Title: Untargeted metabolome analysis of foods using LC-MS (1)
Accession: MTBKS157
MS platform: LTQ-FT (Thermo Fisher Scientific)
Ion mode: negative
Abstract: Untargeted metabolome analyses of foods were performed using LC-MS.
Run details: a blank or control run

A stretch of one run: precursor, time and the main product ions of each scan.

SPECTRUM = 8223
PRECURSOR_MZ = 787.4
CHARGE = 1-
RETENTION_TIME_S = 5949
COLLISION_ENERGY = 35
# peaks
  mz 277.0 abundance 4.2
  mz 441.5 abundance 6.7
  mz 454.5 abundance 11.1
  mz 455.5 abundance 13.5
  mz 456.3 abundance 100.0
  mz 457.3 abundance 23.8
  mz 545.7 abundance 4.1
  mz 641.8 abundance 4.9
  mz 667.6 abundance 3.2
  mz 699.6 abundance 4.6
  mz 741.4 abundance 3.8
  mz 749.5 abundance 7.0
  mz 750.6 abundance 14.7
  mz 751.8 abundance 3.2
  mz 769.0 abundance 9.1

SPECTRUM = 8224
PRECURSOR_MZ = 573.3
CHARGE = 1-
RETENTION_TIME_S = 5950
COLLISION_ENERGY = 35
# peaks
  mz 318.0 abundance 3.1
  mz 424.1 abundance 4.0
  mz 507.9 abundance 3.6
  mz 519.5 abundance 100.0
  mz 527.1 abundance 11.0
  mz 537.1 abundance 6.1
  mz 545.3 abundance 3.3
  mz 554.8 abundance 6.1

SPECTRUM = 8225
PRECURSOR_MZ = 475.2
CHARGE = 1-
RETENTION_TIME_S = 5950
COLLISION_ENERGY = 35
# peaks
  mz 153.0 abundance 22.6
  mz 203.1 abundance 18.0
  mz 221.9 abundance 15.1
  mz 235.2 abundance 16.1
  mz 243.2 abundance 16.9
  mz 251.2 abundance 10.9
  mz 299.1 abundance 14.2
  mz 331.2 abundance 17.3
  mz 341.1 abundance 11.7
  mz 361.5 abundance 11.3
  mz 395.5 abundance 22.8
  mz 403.3 abundance 20.9
  mz 413.4 abundance 20.0
  mz 421.1 abundance 25.9
  mz 428.5 abundance 10.5
  mz 431.3 abundance 60.8
  mz 454.9 abundance 9.5
  mz 456.6 abundance 16.1
  mz 457.2 abundance 100.0
  mz 458.3 abundance 37.2
  mz 460.2 abundance 20.9
  mz 475.1 abundance 11.8

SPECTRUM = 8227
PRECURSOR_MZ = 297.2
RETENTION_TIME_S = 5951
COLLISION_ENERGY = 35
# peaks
  mz 183.1 abundance 12.9
  mz 225.2 abundance 10.0
  mz 237.3 abundance 4.7
  mz 253.2 abundance 100.0
  mz 279.3 abundance 50.3

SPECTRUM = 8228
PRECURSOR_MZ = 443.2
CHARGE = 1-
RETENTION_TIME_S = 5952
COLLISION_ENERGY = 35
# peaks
  mz 257.3 abundance 6.4
  mz 299.4 abundance 5.7
  mz 323.4 abundance 4.3
  mz 325.3 abundance 5.5
  mz 335.4 abundance 7.4
  mz 337.3 abundance 7.5
  mz 339.2 abundance 4.3
  mz 353.2 abundance 18.5
  mz 355.2 abundance 7.0
  mz 382.7 abundance 5.0
  mz 387.4 abundance 100.0
  mz 388.5 abundance 17.2
  mz 389.5 abundance 21.6
  mz 390.5 abundance 3.9
  mz 397.2 abundance 10.6
  mz 398.5 abundance 8.0
  mz 399.4 abundance 14.3
  mz 407.3 abundance 18.9
  mz 414.5 abundance 4.9
  mz 415.8 abundance 12.6
  mz 424.4 abundance 7.1
  mz 425.4 abundance 30.5

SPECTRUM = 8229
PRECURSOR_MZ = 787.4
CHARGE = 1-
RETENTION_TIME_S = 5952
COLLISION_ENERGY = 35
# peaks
  mz 454.2 abundance 7.7
  mz 456.1 abundance 100.0
  mz 457.3 abundance 25.7
  mz 748.4 abundance 5.1
  mz 749.7 abundance 6.4
  mz 751.8 abundance 4.9

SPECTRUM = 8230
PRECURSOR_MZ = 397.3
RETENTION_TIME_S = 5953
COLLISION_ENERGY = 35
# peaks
  mz 218.1 abundance 5.7
  mz 225.9 abundance 5.9
  mz 253.2 abundance 9.5
  mz 265.4 abundance 7.1
  mz 271.4 abundance 9.7
  mz 313.9 abundance 7.5
  mz 319.3 abundance 9.4
  mz 325.2 abundance 13.7
  mz 327.2 abundance 6.7
  mz 328.8 abundance 6.3
  mz 335.2 abundance 22.1
  mz 337.6 abundance 13.4
  mz 338.5 abundance 5.6
  mz 339.5 abundance 10.2
  mz 343.3 abundance 53.1
  mz 350.5 abundance 7.1
  mz 351.5 abundance 27.4
  mz 353.4 abundance 26.8
  mz 355.1 abundance 14.9
  mz 361.4 abundance 14.2
  mz 369.0 abundance 4.3
  mz 379.2 abundance 100.0

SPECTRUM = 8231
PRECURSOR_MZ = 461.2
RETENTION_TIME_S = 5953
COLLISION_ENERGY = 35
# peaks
  mz 179.1 abundance 36.7
  mz 207.0 abundance 16.8
  mz 209.0 abundance 18.0
  mz 211.1 abundance 28.2
  mz 249.4 abundance 27.2
  mz 283.6 abundance 28.1
  mz 313.5 abundance 18.9
  mz 318.4 abundance 18.2
  mz 337.4 abundance 21.1
  mz 373.8 abundance 16.6
  mz 399.3 abundance 49.9
  mz 401.4 abundance 55.5
  mz 403.3 abundance 17.2
  mz 416.2 abundance 42.2
  mz 417.2 abundance 67.6
  mz 423.2 abundance 17.9
  mz 425.5 abundance 56.0
  mz 442.3 abundance 17.6
  mz 443.2 abundance 100.0
  mz 444.7 abundance 90.6
  mz 445.5 abundance 93.4
  mz 446.3 abundance 25.5

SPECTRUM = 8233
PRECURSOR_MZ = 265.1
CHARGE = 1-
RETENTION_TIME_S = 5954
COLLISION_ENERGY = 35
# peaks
  mz 96.8 abundance 100.0
  mz 237.2 abundance 6.8
  mz 247.1 abundance 3.6

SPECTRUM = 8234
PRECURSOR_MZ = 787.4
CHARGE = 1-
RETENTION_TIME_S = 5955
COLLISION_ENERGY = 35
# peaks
  mz 441.4 abundance 3.0
  mz 454.3 abundance 4.8
  mz 455.4 abundance 21.0
  mz 456.3 abundance 100.0
  mz 457.3 abundance 27.2
  mz 748.7 abundance 3.7
  mz 750.1 abundance 3.3
  mz 751.1 abundance 5.2
  mz 751.8 abundance 6.2

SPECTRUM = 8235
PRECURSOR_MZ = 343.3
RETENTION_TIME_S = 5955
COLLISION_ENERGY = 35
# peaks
  mz 160.0 abundance 3.7
  mz 283.2 abundance 3.7
  mz 285.1 abundance 5.2
  mz 299.0 abundance 6.6
  mz 301.1 abundance 4.1
  mz 307.2 abundance 5.2
  mz 311.3 abundance 10.0
  mz 315.0 abundance 4.6
  mz 325.4 abundance 100.0
  mz 327.2 abundance 16.1

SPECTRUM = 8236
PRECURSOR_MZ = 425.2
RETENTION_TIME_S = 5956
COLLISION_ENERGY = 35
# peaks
  mz 219.2 abundance 14.7
  mz 269.2 abundance 10.1
  mz 283.4 abundance 8.5
  mz 292.8 abundance 14.7
  mz 319.1 abundance 13.8
  mz 321.7 abundance 11.3
  mz 329.4 abundance 9.2
  mz 337.4 abundance 14.5
  mz 339.5 abundance 13.9
  mz 353.3 abundance 30.6
  mz 365.3 abundance 12.3
  mz 367.4 abundance 17.1
  mz 371.2 abundance 10.5
  mz 376.4 abundance 9.0
  mz 379.4 abundance 35.2
  mz 381.0 abundance 35.9
  mz 381.7 abundance 25.6
  mz 387.2 abundance 24.9
  mz 389.5 abundance 40.1
  mz 407.2 abundance 100.0
  mz 408.5 abundance 31.8
  mz 409.1 abundance 15.7

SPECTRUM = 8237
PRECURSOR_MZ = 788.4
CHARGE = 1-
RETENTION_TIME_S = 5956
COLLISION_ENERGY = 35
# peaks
  mz 395.3 abundance 9.3
  mz 441.2 abundance 5.5
  mz 442.2 abundance 3.5
  mz 456.2 abundance 90.3
  mz 457.3 abundance 88.6
  mz 458.3 abundance 100.0
  mz 599.5 abundance 3.9
  mz 656.4 abundance 3.9
  mz 741.8 abundance 5.3
  mz 742.5 abundance 11.8
  mz 749.2 abundance 7.5
  mz 750.6 abundance 21.9
  mz 751.7 abundance 23.1
  mz 752.6 abundance 12.8
  mz 770.3 abundance 19.2

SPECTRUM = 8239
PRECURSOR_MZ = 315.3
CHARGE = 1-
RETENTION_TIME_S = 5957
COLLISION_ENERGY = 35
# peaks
  mz 253.3 abundance 100.0
  mz 297.2 abundance 72.2
  mz 297.9 abundance 4.4

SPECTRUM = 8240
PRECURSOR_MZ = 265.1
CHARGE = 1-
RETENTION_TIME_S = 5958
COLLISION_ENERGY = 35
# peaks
  mz 96.9 abundance 100.0
  mz 221.1 abundance 3.5
  mz 247.1 abundance 3.2
  mz 265.3 abundance 3.3

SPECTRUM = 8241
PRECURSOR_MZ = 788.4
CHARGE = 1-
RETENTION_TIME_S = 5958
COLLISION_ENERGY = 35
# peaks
  mz 441.1 abundance 5.2
  mz 442.1 abundance 3.4
  mz 443.2 abundance 4.0
  mz 454.4 abundance 5.7
  mz 455.3 abundance 19.1
  mz 456.3 abundance 82.2
  mz 457.2 abundance 100.0
  mz 458.2 abundance 67.0
  mz 742.4 abundance 16.9
  mz 749.5 abundance 9.7
  mz 750.7 abundance 22.5
  mz 751.5 abundance 12.9
  mz 752.5 abundance 12.5
  mz 770.6 abundance 9.1
  mz 773.6 abundance 3.1

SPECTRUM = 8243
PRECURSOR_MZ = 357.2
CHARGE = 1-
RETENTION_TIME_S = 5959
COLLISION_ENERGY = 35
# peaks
  mz 187.1 abundance 3.3
  mz 263.4 abundance 5.5
  mz 323.3 abundance 4.5
  mz 339.3 abundance 100.0
  mz 341.3 abundance 25.2

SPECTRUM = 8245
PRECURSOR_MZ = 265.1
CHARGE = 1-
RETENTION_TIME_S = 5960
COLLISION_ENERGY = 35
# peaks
  mz 96.8 abundance 100.0
  mz 247.0 abundance 6.4
  mz 265.1 abundance 3.5

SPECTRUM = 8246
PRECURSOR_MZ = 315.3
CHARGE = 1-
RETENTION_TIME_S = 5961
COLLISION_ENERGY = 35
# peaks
  mz 253.3 abundance 100.0
  mz 271.0 abundance 5.3
  mz 287.1 abundance 3.3
  mz 297.3 abundance 89.8

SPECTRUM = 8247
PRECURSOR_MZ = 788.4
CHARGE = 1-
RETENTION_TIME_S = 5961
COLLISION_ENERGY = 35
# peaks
  mz 335.1 abundance 4.1
  mz 453.2 abundance 4.6
  mz 454.6 abundance 9.0
  mz 456.1 abundance 100.0
  mz 457.2 abundance 80.4
  mz 458.2 abundance 73.0
  mz 554.3 abundance 3.2
  mz 588.3 abundance 5.2
  mz 734.5 abundance 5.4
  mz 742.1 abundance 9.7
  mz 742.9 abundance 8.1
  mz 749.9 abundance 8.6
  mz 750.7 abundance 6.0
  mz 751.7 abundance 6.3
  mz 752.7 abundance 6.4
  mz 770.0 abundance 4.9
  mz 771.1 abundance 5.4

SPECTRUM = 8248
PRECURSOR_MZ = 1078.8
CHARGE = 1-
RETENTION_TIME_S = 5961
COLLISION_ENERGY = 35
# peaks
  mz 748.6 abundance 32.1
  mz 749.7 abundance 21.9
  mz 750.6 abundance 100.0

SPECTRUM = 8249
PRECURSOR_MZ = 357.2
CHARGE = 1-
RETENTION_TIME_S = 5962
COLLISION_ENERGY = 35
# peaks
  mz 263.3 abundance 6.9
  mz 313.3 abundance 5.9
  mz 323.3 abundance 3.1
  mz 339.3 abundance 100.0
  mz 341.2 abundance 21.2

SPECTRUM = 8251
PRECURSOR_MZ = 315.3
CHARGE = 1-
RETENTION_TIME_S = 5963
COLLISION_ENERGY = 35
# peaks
  mz 253.3 abundance 100.0
  mz 271.3 abundance 5.9
  mz 297.3 abundance 92.3

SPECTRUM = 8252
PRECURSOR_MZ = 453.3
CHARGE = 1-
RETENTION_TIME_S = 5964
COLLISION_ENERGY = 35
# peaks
  mz 407.4 abundance 100.0
  mz 435.2 abundance 13.7

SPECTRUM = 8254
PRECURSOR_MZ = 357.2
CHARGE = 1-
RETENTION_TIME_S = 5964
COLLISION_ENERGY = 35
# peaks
  mz 187.1 abundance 6.6
  mz 263.4 abundance 4.0
  mz 339.3 abundance 100.0
  mz 341.3 abundance 32.7

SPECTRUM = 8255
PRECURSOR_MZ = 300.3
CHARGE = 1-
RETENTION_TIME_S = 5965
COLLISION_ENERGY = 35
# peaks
  mz 171.0 abundance 11.0
  mz 198.3 abundance 3.2
  mz 199.3 abundance 3.6
  mz 225.4 abundance 12.7
  mz 226.5 abundance 3.9
  mz 227.3 abundance 4.4
  mz 239.0 abundance 4.2
  mz 240.1 abundance 3.4
  mz 253.3 abundance 53.3
  mz 254.3 abundance 31.2
  mz 255.3 abundance 10.2
  mz 256.1 abundance 9.1
  mz 262.0 abundance 3.3
  mz 263.4 abundance 26.7
  mz 264.1 abundance 11.3
  mz 267.0 abundance 4.2
  mz 280.5 abundance 8.6
  mz 281.3 abundance 100.0
  mz 282.2 abundance 58.4

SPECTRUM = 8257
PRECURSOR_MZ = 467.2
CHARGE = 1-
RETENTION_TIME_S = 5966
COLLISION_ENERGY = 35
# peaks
  mz 449.3 abundance 100.0
  mz 450.4 abundance 32.1
  mz 451.3 abundance 4.8

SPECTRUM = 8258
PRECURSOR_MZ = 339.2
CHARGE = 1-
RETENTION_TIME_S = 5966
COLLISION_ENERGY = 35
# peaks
  mz 183.0 abundance 26.0
  mz 239.4 abundance 3.1
  mz 295.2 abundance 4.4
  mz 303.2 abundance 3.4
  mz 321.3 abundance 100.0
  mz 323.3 abundance 12.5

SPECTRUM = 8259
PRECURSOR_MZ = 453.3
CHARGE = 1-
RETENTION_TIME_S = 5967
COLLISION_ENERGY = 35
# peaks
  mz 407.4 abundance 100.0
  mz 435.3 abundance 9.6

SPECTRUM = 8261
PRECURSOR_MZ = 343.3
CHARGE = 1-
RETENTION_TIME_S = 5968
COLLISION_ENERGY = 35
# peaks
  mz 281.4 abundance 4.4
  mz 285.3 abundance 5.9
  mz 311.4 abundance 8.7
  mz 325.3 abundance 100.0
  mz 327.2 abundance 6.2
